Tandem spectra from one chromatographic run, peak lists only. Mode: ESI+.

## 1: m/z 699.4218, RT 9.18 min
M (4-15%) | 697.668, 695.607, 459.034, 454.114, 419.132, 417.290, 407.190, 355.072, 343.068, 309.069, 299.115, 255.105, 197.061, 190.884, 167.053, 128.081, 115.047
S (15-50%) | 697.408, 284.992, 184.960, 137.037
Vs (>50%) | 699.414

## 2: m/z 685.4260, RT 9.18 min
M (4-15%) | 682.383, 648.730, 520.087, 515.309, 497.239, 491.229, 474.164, 460.988, 425.195, 381.170, 351.078, 345.115, 301.081, 293.131, 267.145, 259.112, 243.118, 233.102, 159.979, 124.021, 107.940
Vs (>50%) | 685.436

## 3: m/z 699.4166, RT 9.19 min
M (4-15%) | 697.150, 679.599, 574.168, 528.194, 523.445, 467.270, 463.160, 430.997, 321.150, 311.149, 302.949, 295.135, 269.066, 266.164, 255.140, 252.088, 177.064
S (15-50%) | 671.388, 471.217, 267.107, 124.066
Vs (>50%) | 699.408

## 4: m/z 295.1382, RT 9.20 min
M (4-15%) | 293.188, 254.263, 238.098, 237.095, 235.116, 226.937, 221.095, 205.111, 182.040, 179.083, 168.909, 164.063, 158.948, 137.030, 124.064, 123.017, 101.031, 97.037, 90.948, 85.057
S (15-50%) | 293.156
Vs (>50%) | 295.140

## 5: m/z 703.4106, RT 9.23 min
M (4-15%) | 701.507, 701.441, 701.371, 700.575, 686.408, 673.405, 671.302, 663.452, 661.449, 645.366, 628.332, 503.478, 483.216, 445.124, 385.208, 293.159, 293.077, 287.135, 168.094
S (15-50%) | 672.389
Vs (>50%) | 703.410, 671.384

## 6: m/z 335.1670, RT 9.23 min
S (15-50%) | 333.227, 333.157, 321.306, 277.123, 276.149, 258.178, 247.949, 237.099, 212.188, 209.064, 181.073, 180.123, 163.131, 146.981, 142.138, 123.053, 119.058, 111.087
Vs (>50%) | 335.169, 193.064, 165.900, 81.038

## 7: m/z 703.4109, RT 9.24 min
W (<4%) | 701.398, 700.546, 686.417, 655.355, 443.221, 429.164, 247.051, 203.131, 111.090
M (4-15%) | 701.563, 701.451, 700.339, 685.411, 673.394, 645.363, 632.319, 483.219, 267.103, 196.841
S (15-50%) | 672.388
Vs (>50%) | 703.411, 671.386

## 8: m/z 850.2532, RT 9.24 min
S (15-50%) | 850.256, 847.380, 446.120, 430.081, 429.083, 372.083, 360.015, 359.023, 357.059, 356.061, 341.011, 299.048, 285.000, 283.029, 281.042, 266.985, 224.062, 223.045, 207.015
Vs (>50%) | 445.112, 371.092, 355.065

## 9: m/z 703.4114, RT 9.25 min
M (4-15%) | 701.538, 701.440, 701.380, 700.364, 673.400, 670.391, 666.967, 629.616, 539.199, 483.224, 446.415, 367.239, 343.164, 339.156, 329.156, 308.175, 299.085, 206.893, 165.074
S (15-50%) | 672.388
Vs (>50%) | 703.411, 671.386

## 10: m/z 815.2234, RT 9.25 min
M (4-15%) | 475.141, 243.050
S (15-50%) | 813.626, 579.147, 503.101, 471.092, 359.022, 357.056, 326.957, 300.055, 299.044, 295.094, 284.994, 281.045, 272.101, 267.106, 239.080, 221.067, 184.869, 147.040
Vs (>50%) | 356.060, 355.058

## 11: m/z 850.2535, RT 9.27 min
S (15-50%) | 577.124, 522.115, 503.110, 489.226, 446.117, 445.125, 381.173, 373.098, 372.095, 359.021, 357.064, 356.070, 341.010, 300.055, 299.045, 297.067, 284.997, 282.039, 281.045, 223.048
Vs (>50%) | 371.094, 355.056

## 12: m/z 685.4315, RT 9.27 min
M (4-15%) | 683.346, 678.467, 576.091, 571.500, 545.214, 521.209, 505.439, 499.208, 407.155, 397.179, 381.195, 368.070, 349.333, 349.135, 346.118, 329.154, 301.060, 258.951, 258.815, 136.056, 125.028
Vs (>50%) | 685.440

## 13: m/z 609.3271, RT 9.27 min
M (4-15%) | 551.279, 447.379, 440.224, 381.156, 377.151, 367.164, 359.104, 341.098, 311.133, 260.233, 235.121, 228.995, 216.904, 202.964, 197.060, 181.063, 140.066, 124.062, 123.015
S (15-50%) | 295.140, 243.074
Vs (>50%) | 609.336

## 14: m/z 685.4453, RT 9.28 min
M (4-15%) | 683.422, 626.999, 592.338, 518.825, 499.320, 465.279, 402.921, 384.195, 367.179, 351.167, 335.168, 329.147, 305.182, 289.059, 276.784, 255.099, 251.069, 211.076, 209.063, 184.882, 80.923
Vs (>50%) | 685.437

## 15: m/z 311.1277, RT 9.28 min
S (15-50%) | 294.186, 251.070, 249.140, 237.092, 235.119, 229.062, 214.203, 193.065, 179.045, 175.126, 172.079, 169.027, 135.091, 123.014, 110.080, 106.923, 99.980, 95.015, 90.946, 80.917
Vs (>50%) | 309.157, 309.120

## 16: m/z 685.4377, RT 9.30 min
M (4-15%) | 683.651, 683.557, 642.055, 626.576, 513.325, 490.959, 450.274, 383.209, 381.138, 375.209, 357.151, 313.148, 294.272, 252.989, 198.836, 195.078, 190.883, 137.037, 125.023, 80.915
S (15-50%) | 683.321
Vs (>50%) | 685.434

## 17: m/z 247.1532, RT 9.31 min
M (4-15%) | 165.093, 125.064, 80.917
S (15-50%) | 247.152
Vs (>50%) | 124.061

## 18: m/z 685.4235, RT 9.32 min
Vs (>50%) | 683.665, 683.623, 682.433, 500.094, 424.909, 391.152, 383.970, 365.145, 345.142, 343.166, 341.186, 337.103, 315.166, 315.116, 300.871, 281.119, 279.220, 251.079, 198.844, 132.959, 123.017, 80.917

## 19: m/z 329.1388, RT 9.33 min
S (15-50%) | 327.285, 327.199, 285.090, 284.791, 271.095, 261.055, 255.144, 255.114, 245.039, 223.080, 212.102, 203.010, 197.059, 150.045, 141.070, 138.041, 137.031, 125.105, 123.016, 93.000
Vs (>50%) | 327.165, 327.128

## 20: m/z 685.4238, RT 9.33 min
S (15-50%) | 681.412, 553.268, 498.392, 459.082, 425.178, 411.229, 385.149, 352.801, 336.840, 274.127, 233.018, 183.043, 181.062, 167.050, 149.882, 138.881, 111.951
Vs (>50%) | 683.448, 683.360, 284.993, 279.000, 93.001

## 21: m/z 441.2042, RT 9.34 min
S (15-50%) | 439.269, 438.387, 382.191, 381.183, 311.169, 311.134, 264.134, 256.926, 238.094, 211.079, 197.064, 196.055, 193.102, 180.049, 163.059, 137.029, 107.940, 87.047, 82.981, 80.918
Vs (>50%) | 439.219, 209.062

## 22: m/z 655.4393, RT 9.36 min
M (4-15%) | 653.412, 653.306, 537.304, 446.289, 446.262, 407.206, 385.178, 380.207, 369.183, 357.147, 311.174, 281.129, 208.867, 199.040, 197.056, 140.049, 97.073
S (15-50%) | 653.351, 460.285, 445.265, 124.063
Vs (>50%) | 655.437

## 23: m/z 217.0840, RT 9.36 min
S (15-50%) | 173.033, 170.997, 160.992, 159.957, 157.003
Vs (>50%) | 90.946, 80.916

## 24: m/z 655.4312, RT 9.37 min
W (<4%) | 653.512, 621.442, 614.992, 552.378, 490.946, 356.062, 311.117, 235.111, 203.014, 184.872, 123.016
M (4-15%) | 653.341, 461.283, 446.259, 444.308, 402.179, 369.146, 359.088, 322.954
S (15-50%) | 460.288, 445.264
Vs (>50%) | 655.435

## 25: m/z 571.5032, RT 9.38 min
M (4-15%) | 534.598, 402.808, 384.148, 315.145, 283.106, 258.797, 239.084, 203.871, 191.012, 154.108, 95.021
S (15-50%) | 569.489, 569.426, 569.285, 569.251, 357.154, 255.111, 250.103, 213.053, 101.031, 80.917
Vs (>50%) | 571.500

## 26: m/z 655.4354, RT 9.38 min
W (<4%) | 653.431, 487.080, 462.298, 443.286, 418.243, 412.142, 385.198, 381.184, 351.162, 301.156, 237.092, 228.130, 124.994, 80.917
M (4-15%) | 653.355, 653.313, 461.300, 446.270, 417.233
S (15-50%) | 460.289, 445.263
Vs (>50%) | 655.435

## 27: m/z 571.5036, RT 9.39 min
M (4-15%) | 569.340, 569.274, 568.427, 445.319, 407.191, 400.988, 383.188, 351.216, 284.284, 263.074, 245.051, 234.018, 225.090, 220.095, 206.019, 184.871, 123.053
S (15-50%) | 569.474, 569.232, 123.016, 80.914
Vs (>50%) | 571.507

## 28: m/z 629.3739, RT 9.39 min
M (4-15%) | 627.526, 627.286, 585.542, 506.941, 502.897, 371.099, 370.185, 334.832, 315.179, 309.118, 270.129, 269.133, 266.976, 215.093, 195.129, 191.006, 123.052, 109.070, 99.054
S (15-50%) | 627.344, 139.051
Vs (>50%) | 629.372

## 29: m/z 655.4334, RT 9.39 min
W (<4%) | 653.350, 653.278, 444.294, 429.218, 425.202, 418.236, 398.044, 369.191, 295.132, 283.103, 266.128, 265.104, 255.118, 197.061, 195.083, 137.037
M (4-15%) | 461.297, 446.267, 417.240
S (15-50%) | 460.290, 445.264
Vs (>50%) | 655.434

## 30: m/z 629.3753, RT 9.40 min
M (4-15%) | 627.528, 514.212, 481.420, 464.920, 425.215, 397.151, 373.105, 312.140, 307.142, 281.083, 269.062, 256.072, 223.090, 212.093, 207.107, 195.115, 181.066, 132.962, 122.015, 80.917
S (15-50%) | 627.307
Vs (>50%) | 629.373

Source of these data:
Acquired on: maXis
Run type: blank
Study: 20200205 FecalKit LCMS Evaluation
Keywords: fecal, swabs
